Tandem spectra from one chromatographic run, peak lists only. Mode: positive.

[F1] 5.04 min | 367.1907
152.994 = 4%, 163.077 = 4%, 180.991 = 16%, 199.000 = 8%, 237.048 = 7%, 349.199 = 6%, 365.135 = 100%, 365.186 = 4%

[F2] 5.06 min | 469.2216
129.068 = 10%, 149.061 = 51%, 241.129 = 17%, 259.134 = 100%, 260.131 = 12%, 277.148 = 15%, 303.159 = 45%, 411.237 = 11%, 467.159 = 11%, 467.279 = 11%

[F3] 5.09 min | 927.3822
617.309 = 6%, 627.273 = 10%, 687.293 = 9%, 807.346 = 12%, 867.356 = 31%, 868.384 = 11%, 869.372 = 7%, 923.010 = 40%, 924.011 = 14%, 927.382 = 100%

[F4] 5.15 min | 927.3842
365.222 = 5%, 371.205 = 5%, 567.255 = 6%, 747.296 = 5%, 807.334 = 5%, 867.363 = 21%, 868.370 = 10%, 923.017 = 20%, 924.007 = 9%, 927.385 = 100%

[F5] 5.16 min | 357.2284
83.083 = 21%, 105.035 = 22%, 121.030 = 14%, 157.088 = 26%, 163.076 = 76%, 175.098 = 25%, 179.071 = 72%, 213.107 = 16%, 355.286 = 25%, 357.227 = 100%

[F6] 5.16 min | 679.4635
211.101 = 4%, 337.103 = 32%, 337.230 = 5%, 365.135 = 80%, 365.196 = 7%, 365.229 = 11%, 366.140 = 18%, 367.244 = 5%, 677.324 = 7%, 679.461 = 100%

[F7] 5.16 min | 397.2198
147.115 = 6%, 151.113 = 6%, 162.092 = 6%, 163.076 = 6%, 163.110 = 6%, 243.059 = 7%, 263.090 = 6%, 338.108 = 8%, 395.155 = 10%, 397.221 = 100%

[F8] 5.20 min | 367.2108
365.137 = 100%, 365.232 = 29%, 367.210 = 56%

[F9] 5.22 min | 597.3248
151.115 = 6%, 311.133 = 6%, 312.131 = 6%, 337.103 = 10%, 355.068 = 7%, 407.196 = 7%, 594.312 = 6%, 595.305 = 57%, 595.356 = 14%, 597.324 = 100%

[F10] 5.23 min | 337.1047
335.220 = 17%, 337.105 = 100%

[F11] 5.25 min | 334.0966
105.034 = 11%, 149.060 = 100%, 150.063 = 14%, 334.097 = 23%

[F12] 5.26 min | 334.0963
105.033 = 9%, 149.060 = 100%, 150.063 = 14%, 334.096 = 16%

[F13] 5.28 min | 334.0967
105.034 = 12%, 149.060 = 100%, 150.063 = 15%, 334.097 = 21%

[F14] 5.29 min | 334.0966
105.033 = 12%, 149.060 = 100%, 150.063 = 14%, 334.096 = 27%

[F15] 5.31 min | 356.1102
105.034 = 9%, 149.059 = 100%, 209.149 = 7%, 215.024 = 6%, 263.200 = 5%, 291.225 = 5%, 311.082 = 7%, 321.246 = 5%, 337.233 = 8%, 356.109 = 24%

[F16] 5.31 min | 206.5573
95.052 = 9%, 105.035 = 100%, 148.091 = 17%, 160.990 = 19%, 165.113 = 13%, 179.003 = 19%, 185.095 = 7%, 195.050 = 17%, 197.013 = 44%, 204.054 = 17%

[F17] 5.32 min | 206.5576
77.036 = 14%, 105.033 = 100%, 147.974 = 12%, 165.114 = 37%, 179.002 = 33%, 195.014 = 12%, 195.052 = 30%, 196.123 = 10%, 197.013 = 52%, 204.053 = 28%

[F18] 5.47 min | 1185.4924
167.088 = 4%, 179.084 = 4%, 503.274 = 4%, 1005.436 = 5%, 1065.447 = 9%, 1066.453 = 4%, 1125.478 = 18%, 1126.474 = 9%, 1127.468 = 4%, 1185.496 = 100%

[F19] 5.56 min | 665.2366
335.225 = 4%, 337.104 = 41%, 338.106 = 10%, 351.120 = 100%, 352.123 = 14%

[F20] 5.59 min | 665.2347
337.106 = 74%, 338.107 = 20%, 351.121 = 100%, 352.122 = 23%, 353.126 = 5%

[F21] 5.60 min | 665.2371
337.105 = 78%, 338.108 = 16%, 351.121 = 100%, 352.124 = 22%

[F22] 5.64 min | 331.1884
105.032 = 6%, 149.060 = 100%, 150.065 = 14%, 237.227 = 5%, 291.145 = 4%, 331.187 = 74%

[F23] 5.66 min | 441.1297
121.063 = 10%, 133.097 = 8%, 136.118 = 8%, 151.108 = 9%, 165.059 = 9%, 266.290 = 7%, 431.714 = 9%, 439.228 = 10%, 439.266 = 16%, 441.132 = 100%

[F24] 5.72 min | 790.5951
163.123 = 28%, 175.131 = 19%, 233.172 = 19%, 391.247 = 41%, 449.218 = 19%, 479.131 = 22%, 543.373 = 20%, 787.523 = 31%, 788.535 = 21%, 790.596 = 100%

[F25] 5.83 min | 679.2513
337.105 = 100%, 338.109 = 17%, 365.136 = 59%, 366.140 = 12%, 676.406 = 4%

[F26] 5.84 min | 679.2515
337.105 = 100%, 338.107 = 20%, 365.136 = 69%, 366.137 = 14%

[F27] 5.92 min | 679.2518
335.218 = 11%, 337.106 = 50%, 338.109 = 7%, 365.136 = 100%, 366.140 = 27%

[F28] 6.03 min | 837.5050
133.084 = 17%, 151.112 = 9%, 199.130 = 9%, 247.210 = 9%, 365.133 = 20%, 495.328 = 12%, 496.308 = 10%, 835.023 = 48%, 835.521 = 33%, 837.498 = 100%

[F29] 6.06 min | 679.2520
337.105 = 34%, 338.110 = 7%, 365.136 = 100%, 366.140 = 21%

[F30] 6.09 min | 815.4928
89.058 = 6%, 133.087 = 5%, 221.138 = 4%, 247.206 = 4%, 291.230 = 4%, 365.137 = 4%, 811.538 = 4%, 813.012 = 47%, 813.510 = 49%, 815.489 = 100%

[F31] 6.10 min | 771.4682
89.060 = 8%, 133.086 = 10%, 177.113 = 7%, 221.139 = 6%, 247.207 = 4%, 291.231 = 5%, 760.471 = 4%, 768.985 = 51%, 769.487 = 49%, 771.464 = 100%

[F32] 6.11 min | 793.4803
89.060 = 8%, 133.086 = 10%, 177.112 = 6%, 247.209 = 5%, 291.232 = 6%, 789.526 = 3%, 790.468 = 3%, 791.001 = 48%, 791.502 = 43%, 793.478 = 100%

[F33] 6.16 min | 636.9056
89.060 = 23%, 121.064 = 11%, 133.086 = 31%, 177.113 = 20%, 291.232 = 16%, 628.395 = 21%, 628.897 = 17%, 634.431 = 14%, 634.927 = 14%, 636.905 = 100%

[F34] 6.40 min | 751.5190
747.571 = 2%, 748.569 = 2%, 749.448 = 1%, 749.501 = 1%, 749.572 = 1%, 751.518 = 100%

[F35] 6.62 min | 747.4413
315.096 = 5%, 333.109 = 4%, 389.168 = 5%, 445.233 = 100%, 446.237 = 24%

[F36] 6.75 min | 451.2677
133.088 = 6%, 229.159 = 7%, 235.113 = 4%, 247.168 = 4%, 431.324 = 5%, 435.332 = 6%, 435.365 = 5%, 437.335 = 7%, 449.324 = 9%, 451.267 = 100%

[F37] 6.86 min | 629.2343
261.083 = 4%, 261.109 = 15%, 337.110 = 6%, 338.107 = 5%, 409.123 = 22%, 410.132 = 7%, 507.198 = 5%, 611.464 = 4%, 627.421 = 5%, 629.237 = 100%

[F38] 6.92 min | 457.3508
175.097 = 2%, 185.138 = 2%, 189.162 = 2%, 191.112 = 2%, 203.175 = 2%, 255.245 = 2%, 437.335 = 2%, 455.273 = 3%, 455.359 = 2%, 457.350 = 100%

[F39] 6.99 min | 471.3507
149.127 = 7%, 251.045 = 7%, 293.289 = 13%, 383.335 = 18%, 425.337 = 8%, 435.320 = 7%, 453.337 = 43%, 454.338 = 28%, 469.346 = 7%, 471.346 = 100%

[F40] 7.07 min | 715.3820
337.105 = 100%, 338.107 = 17%, 401.267 = 12%

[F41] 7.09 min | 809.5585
337.106 = 14%, 338.102 = 4%, 353.204 = 5%, 483.350 = 7%, 495.246 = 5%, 495.349 = 5%, 805.611 = 6%, 806.530 = 5%, 807.543 = 6%, 809.558 = 100%

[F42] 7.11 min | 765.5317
337.109 = 3%, 449.301 = 30%, 450.302 = 9%, 622.957 = 2%, 746.427 = 2%, 761.530 = 3%, 762.514 = 2%, 762.585 = 2%, 763.509 = 3%, 765.534 = 100%

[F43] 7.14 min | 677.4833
221.143 = 2%, 337.107 = 17%, 338.109 = 3%, 365.138 = 36%, 366.139 = 6%, 367.134 = 2%, 673.536 = 3%, 674.529 = 2%, 675.405 = 2%, 677.482 = 100%

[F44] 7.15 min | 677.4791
337.104 = 24%, 338.111 = 5%, 365.137 = 45%, 366.139 = 11%, 657.389 = 2%, 674.436 = 2%, 677.479 = 100%

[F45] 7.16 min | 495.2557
89.061 = 9%, 133.085 = 5%, 283.170 = 4%, 439.195 = 11%, 493.330 = 100%, 495.259 = 82%

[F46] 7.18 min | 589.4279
394.892 = 1%, 411.363 = 11%, 412.367 = 3%, 429.372 = 4%, 569.441 = 1%, 571.418 = 1%, 586.347 = 2%, 586.488 = 1%, 587.393 = 1%, 589.428 = 100%

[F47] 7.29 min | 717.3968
337.105 = 100%, 338.107 = 11%, 403.283 = 15%, 404.282 = 5%

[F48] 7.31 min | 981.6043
179.069 = 5%, 315.097 = 11%, 601.313 = 100%, 602.317 = 24%, 603.315 = 5%

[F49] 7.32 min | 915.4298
259.036 = 6%, 315.095 = 13%, 527.240 = 5%, 601.313 = 100%, 602.317 = 36%, 603.314 = 7%

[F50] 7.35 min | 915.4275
259.037 = 5%, 315.097 = 11%, 601.312 = 100%, 602.315 = 33%, 603.315 = 5%

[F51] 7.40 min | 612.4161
89.058 = 4%, 117.091 = 17%, 175.136 = 6%, 215.129 = 8%, 233.177 = 5%, 244.166 = 5%, 273.189 = 5%, 609.923 = 8%, 610.434 = 6%, 612.415 = 100%

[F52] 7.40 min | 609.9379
101.097 = 35%, 117.090 = 100%, 233.179 = 36%, 244.167 = 34%, 273.191 = 48%, 291.219 = 34%, 429.376 = 32%, 607.425 = 46%, 607.469 = 32%, 608.431 = 46%

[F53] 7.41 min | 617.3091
179.069 = 18%, 259.035 = 19%, 269.136 = 11%, 315.097 = 31%, 389.177 = 14%, 561.250 = 17%, 614.430 = 12%, 615.423 = 16%, 615.484 = 12%, 617.308 = 100%

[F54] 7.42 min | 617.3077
167.066 = 4%, 178.114 = 4%, 315.097 = 10%, 316.095 = 3%, 337.095 = 4%, 613.432 = 7%, 613.915 = 13%, 614.430 = 6%, 615.448 = 8%, 617.307 = 100%

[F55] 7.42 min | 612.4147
115.074 = 3%, 117.090 = 3%, 175.132 = 4%, 180.990 = 3%, 186.122 = 5%, 215.144 = 5%, 233.179 = 3%, 595.333 = 4%, 596.329 = 3%, 612.415 = 100%

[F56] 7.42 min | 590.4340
108.086 = 28%, 115.075 = 28%, 117.090 = 69%, 175.133 = 100%, 204.156 = 17%, 233.177 = 46%, 291.151 = 16%, 323.157 = 23%, 397.220 = 30%, 587.404 = 16%

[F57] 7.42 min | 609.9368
117.090 = 88%, 175.131 = 63%, 180.989 = 59%, 186.126 = 100%, 244.167 = 55%, 246.924 = 36%, 255.152 = 42%, 601.413 = 42%, 607.412 = 55%, 609.939 = 88%

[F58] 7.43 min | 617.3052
245.178 = 4%, 259.029 = 4%, 262.111 = 4%, 315.098 = 10%, 389.168 = 8%, 613.419 = 9%, 613.905 = 6%, 614.427 = 9%, 615.436 = 11%, 617.302 = 100%

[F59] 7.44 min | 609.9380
101.098 = 52%, 117.090 = 41%, 175.133 = 45%, 180.990 = 28%, 215.144 = 100%, 244.166 = 54%, 302.210 = 30%, 601.372 = 37%, 607.417 = 35%, 609.940 = 57%

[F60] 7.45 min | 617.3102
179.068 = 6%, 259.035 = 6%, 315.094 = 4%, 331.098 = 6%, 389.167 = 7%, 562.248 = 4%, 613.917 = 9%, 614.422 = 8%, 615.444 = 9%, 617.308 = 100%

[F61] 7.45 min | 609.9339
117.092 = 50%, 186.118 = 54%, 215.142 = 100%, 227.147 = 52%, 244.170 = 84%, 313.199 = 57%, 595.317 = 72%, 601.422 = 74%, 601.933 = 80%, 607.417 = 65%

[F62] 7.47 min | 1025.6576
88.045 = 5%, 183.063 = 5%, 193.157 = 6%, 211.100 = 5%, 383.172 = 5%, 681.457 = 4%, 980.660 = 8%, 1021.605 = 5%, 1021.683 = 7%, 1025.666 = 100%

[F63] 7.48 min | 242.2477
83.088 = 5%, 85.097 = 3%, 88.076 = 4%, 95.062 = 3%, 99.119 = 6%, 187.124 = 3%, 207.122 = 3%, 214.030 = 4%, 214.097 = 2%, 242.250 = 100%

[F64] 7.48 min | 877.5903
309.282 = 14%, 365.134 = 8%, 403.283 = 8%, 421.322 = 7%, 501.355 = 7%, 563.343 = 8%, 873.589 = 7%, 875.521 = 7%, 875.659 = 8%, 877.583 = 100%

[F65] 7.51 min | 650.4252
133.086 = 6%, 337.106 = 100%, 338.107 = 26%, 647.474 = 18%, 647.946 = 8%, 648.448 = 8%, 648.489 = 6%, 650.423 = 22%

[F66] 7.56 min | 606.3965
133.088 = 8%, 171.031 = 5%, 189.112 = 6%, 371.183 = 5%, 504.711 = 6%, 603.433 = 22%, 603.918 = 25%, 604.379 = 13%, 604.439 = 18%, 606.399 = 100%

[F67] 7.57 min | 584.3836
89.062 = 9%, 149.058 = 8%, 232.125 = 7%, 263.245 = 5%, 283.178 = 5%, 305.157 = 6%, 573.896 = 7%, 581.912 = 8%, 582.413 = 8%, 584.380 = 100%

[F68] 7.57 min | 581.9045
144.080 = 25%, 267.155 = 56%, 337.105 = 26%, 338.113 = 27%, 538.951 = 25%, 567.086 = 25%, 573.386 = 40%, 573.892 = 61%, 579.383 = 38%, 581.908 = 100%

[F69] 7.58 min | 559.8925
89.058 = 54%, 133.085 = 83%, 144.076 = 46%, 161.131 = 49%, 177.113 = 100%, 242.278 = 45%, 276.153 = 45%, 439.249 = 72%, 551.864 = 75%, 559.889 = 92%

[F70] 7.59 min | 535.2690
221.136 = 9%, 435.253 = 13%, 436.270 = 9%, 437.286 = 13%, 447.217 = 20%, 463.282 = 8%, 493.331 = 9%, 507.270 = 17%, 533.388 = 8%, 535.271 = 100%

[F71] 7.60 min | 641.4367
81.031 = 4%, 117.093 = 10%, 175.130 = 7%, 186.118 = 6%, 244.172 = 5%, 325.187 = 5%, 630.438 = 6%, 638.955 = 7%, 639.454 = 15%, 641.430 = 100%

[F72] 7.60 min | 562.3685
89.023 = 8%, 89.059 = 11%, 144.078 = 8%, 266.150 = 10%, 391.244 = 10%, 551.879 = 12%, 559.390 = 39%, 559.509 = 10%, 560.386 = 14%, 562.372 = 100%

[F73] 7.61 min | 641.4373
175.133 = 7%, 186.124 = 5%, 215.147 = 3%, 233.175 = 7%, 244.175 = 5%, 630.447 = 6%, 630.937 = 4%, 638.956 = 9%, 639.459 = 11%, 641.434 = 100%

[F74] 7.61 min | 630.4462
81.031 = 51%, 117.091 = 100%, 175.136 = 61%, 176.133 = 20%, 186.124 = 63%, 215.146 = 35%, 233.175 = 39%, 244.165 = 17%, 273.186 = 26%, 627.451 = 21%

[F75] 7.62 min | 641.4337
117.092 = 5%, 175.132 = 8%, 186.125 = 5%, 244.165 = 5%, 273.184 = 4%, 302.210 = 5%, 638.957 = 5%, 639.416 = 4%, 639.461 = 6%, 641.438 = 100%

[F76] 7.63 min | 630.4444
99.080 = 37%, 117.091 = 100%, 157.106 = 31%, 175.133 = 52%, 186.125 = 79%, 233.175 = 22%, 244.175 = 20%, 447.295 = 30%, 627.436 = 20%, 630.437 = 23%

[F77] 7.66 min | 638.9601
117.092 = 100%, 186.127 = 51%, 215.149 = 95%, 244.165 = 55%, 273.192 = 54%, 337.107 = 47%, 505.340 = 41%, 630.451 = 37%, 637.426 = 36%, 638.967 = 78%

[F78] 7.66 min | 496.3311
133.084 = 10%, 210.117 = 9%, 434.976 = 7%, 459.351 = 11%, 481.350 = 7%, 485.338 = 10%, 493.336 = 9%, 493.850 = 9%, 494.563 = 100%, 496.333 = 37%

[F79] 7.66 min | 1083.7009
173.117 = 6%, 258.139 = 6%, 653.038 = 7%, 938.757 = 8%, 1037.695 = 16%, 1079.724 = 9%, 1079.756 = 11%, 1080.769 = 10%, 1081.674 = 7%, 1083.696 = 100%

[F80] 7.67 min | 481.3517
144.105 = 5%, 177.109 = 4%, 194.091 = 5%, 202.032 = 4%, 311.251 = 4%, 465.315 = 4%, 467.380 = 5%, 479.346 = 11%, 479.401 = 5%, 481.350 = 100%

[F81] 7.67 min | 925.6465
247.934 = 6%, 677.974 = 7%, 789.992 = 11%, 922.011 = 100%, 923.013 = 24%, 924.018 = 7%, 925.647 = 25%

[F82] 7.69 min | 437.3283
109.095 = 9%, 143.069 = 14%, 187.136 = 9%, 189.167 = 10%, 231.211 = 9%, 240.924 = 8%, 267.110 = 11%, 311.269 = 25%, 411.359 = 9%, 437.329 = 100%

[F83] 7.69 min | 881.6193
133.056 = 5%, 555.432 = 6%, 621.250 = 5%, 787.508 = 6%, 877.513 = 8%, 877.596 = 10%, 877.671 = 8%, 878.171 = 6%, 879.614 = 5%, 881.618 = 100%

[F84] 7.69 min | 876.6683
241.158 = 54%, 345.853 = 30%, 420.279 = 32%, 595.099 = 29%, 833.554 = 35%, 873.569 = 54%, 873.636 = 37%, 874.548 = 55%, 874.613 = 42%, 876.664 = 100%

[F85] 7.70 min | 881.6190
87.043 = 11%, 161.126 = 7%, 177.100 = 7%, 337.100 = 9%, 877.664 = 9%, 878.529 = 6%, 878.593 = 11%, 878.702 = 7%, 879.607 = 7%, 881.618 = 100%

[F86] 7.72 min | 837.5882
509.395 = 6%, 523.363 = 10%, 788.520 = 4%, 833.581 = 6%, 833.646 = 6%, 834.639 = 10%, 835.500 = 5%, 835.537 = 5%, 835.591 = 7%, 837.590 = 100%

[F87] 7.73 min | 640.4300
99.079 = 9%, 185.124 = 13%, 233.175 = 9%, 311.299 = 14%, 325.201 = 13%, 337.105 = 12%, 388.218 = 9%, 637.951 = 16%, 638.445 = 10%, 640.430 = 100%

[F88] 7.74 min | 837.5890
149.097 = 11%, 263.241 = 10%, 337.105 = 13%, 365.129 = 12%, 399.250 = 10%, 595.354 = 11%, 834.557 = 24%, 834.606 = 14%, 835.575 = 12%, 837.582 = 100%

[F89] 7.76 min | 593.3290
135.116 = 11%, 142.951 = 9%, 181.085 = 9%, 229.150 = 14%, 310.310 = 9%, 337.104 = 9%, 537.283 = 13%, 591.361 = 10%, 591.436 = 13%, 593.329 = 100%

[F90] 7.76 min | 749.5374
131.076 = 4%, 205.093 = 5%, 279.205 = 4%, 350.894 = 4%, 365.140 = 9%, 407.187 = 4%, 449.298 = 5%, 585.288 = 4%, 747.515 = 10%, 749.540 = 100%

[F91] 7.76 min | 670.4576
81.028 = 5%, 117.091 = 7%, 186.128 = 10%, 337.101 = 6%, 659.965 = 5%, 667.470 = 5%, 667.511 = 6%, 667.978 = 19%, 668.484 = 11%, 670.453 = 100%

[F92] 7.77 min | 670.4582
117.092 = 5%, 215.141 = 3%, 244.164 = 5%, 621.418 = 3%, 667.381 = 4%, 667.446 = 3%, 667.511 = 9%, 667.979 = 13%, 668.476 = 13%, 670.459 = 100%

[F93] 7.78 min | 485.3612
117.093 = 6%, 124.939 = 5%, 142.132 = 5%, 237.107 = 5%, 241.076 = 5%, 273.226 = 8%, 412.235 = 6%, 434.368 = 5%, 466.355 = 5%, 485.364 = 100%

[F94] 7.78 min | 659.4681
81.031 = 30%, 117.090 = 100%, 175.130 = 54%, 186.124 = 77%, 215.145 = 80%, 233.171 = 39%, 273.187 = 20%, 302.209 = 30%, 563.383 = 20%, 657.460 = 25%

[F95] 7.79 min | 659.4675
81.032 = 35%, 117.090 = 100%, 142.947 = 18%, 175.135 = 44%, 186.127 = 32%, 215.142 = 18%, 291.217 = 28%, 331.214 = 19%, 447.287 = 17%, 657.453 = 26%

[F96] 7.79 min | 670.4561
99.079 = 3%, 115.075 = 3%, 117.089 = 6%, 175.134 = 8%, 215.146 = 8%, 389.259 = 4%, 667.515 = 5%, 667.983 = 8%, 668.481 = 11%, 670.457 = 100%

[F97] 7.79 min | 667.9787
117.090 = 32%, 142.947 = 26%, 175.133 = 62%, 189.118 = 20%, 273.189 = 20%, 302.219 = 27%, 302.707 = 22%, 659.460 = 28%, 665.505 = 24%, 667.986 = 100%

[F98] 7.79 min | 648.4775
117.091 = 26%, 175.132 = 13%, 204.151 = 6%, 233.176 = 13%, 291.218 = 10%, 337.103 = 100%, 338.109 = 17%, 645.477 = 8%, 646.378 = 8%, 646.432 = 5%

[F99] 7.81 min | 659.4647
81.030 = 28%, 99.080 = 37%, 117.090 = 100%, 157.105 = 19%, 175.132 = 41%, 186.122 = 55%, 215.149 = 19%, 389.247 = 20%, 656.538 = 20%, 657.536 = 21%

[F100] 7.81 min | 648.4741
99.083 = 6%, 115.078 = 6%, 117.092 = 30%, 166.130 = 6%, 175.132 = 25%, 195.146 = 7%, 233.172 = 9%, 262.197 = 7%, 337.106 = 100%, 338.107 = 11%

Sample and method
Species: Homo sapiens
MS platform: maXis
Study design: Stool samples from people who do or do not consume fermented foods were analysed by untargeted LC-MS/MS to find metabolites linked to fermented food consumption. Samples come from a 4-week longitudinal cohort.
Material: feces
Study: Danone fermentation study
